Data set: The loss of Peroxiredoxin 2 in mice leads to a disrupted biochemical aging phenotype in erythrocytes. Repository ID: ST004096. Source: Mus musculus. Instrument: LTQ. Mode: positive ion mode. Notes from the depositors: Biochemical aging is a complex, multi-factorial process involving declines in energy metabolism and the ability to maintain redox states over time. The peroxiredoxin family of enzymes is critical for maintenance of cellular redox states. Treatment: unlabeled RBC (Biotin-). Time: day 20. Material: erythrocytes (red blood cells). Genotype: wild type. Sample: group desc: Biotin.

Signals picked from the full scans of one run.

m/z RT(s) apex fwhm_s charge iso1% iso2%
429.9 377 9.1e3 4 - - -
578.4 377 7.8e3 2 - - -
318.7 377 3.1e4 4 - - -
873.9 377 2.4e4 5 - - -
584.2 377 1.1e4 2 - - -
546.2 378 5.2e4 4 1 31 -
834.4 378 3.7e4 2 - - -
570.1 378 2.0e4 2 - - -
784.1 378 2.6e4 4 - - -
221.0 378 2.5e4 12 - - -
317.9 378 2.0e4 8 - - -
524.5 378 8.4e3 2 - - -
922.3 378 7.0e3 3 - - -
569.2 378 7.0e3 4 - - -
705.4 378 6.3e3 2 - - -
200.1 378 6.0e4 17 - - -
453.2 378 2.1e4 4 - - -
331.9 378 1.8e4 6 - - -
321.6 378 1.8e4 5 - - -
451.4 378 1.0e4 2 - - -
497.5 378 6.7e3 4 - - -
282.1 379 2.1e4 14 - - -
283.2 379 2.7e4 19 - - -
316.1 379 2.3e4 10 - - -
230.1 379 2.2e4 11 - - -
288.1 379 2.2e4 14 - - -
319.8 379 2.0e4 2 - - -
292.1 379 1.8e4 8 - - -
306.0 379 1.6e4 2 - - -
416.2 379 1.5e4 7 - - -
499.2 379 8.8e3 2 - - -
229.1 380 6.0e4 7 - - -
336.1 380 2.9e4 3 - - -
243.1 380 2.2e4 11 - - -
342.1 380 1.3e4 5 - - -
381.4 380 1.1e4 4 - - -
365.1 380 8.6e3 11 - - -
467.0 380 6.6e3 3 - - -
485.7 380 6.0e3 2 - - -
124.1 380 5.8e4 30 - - -
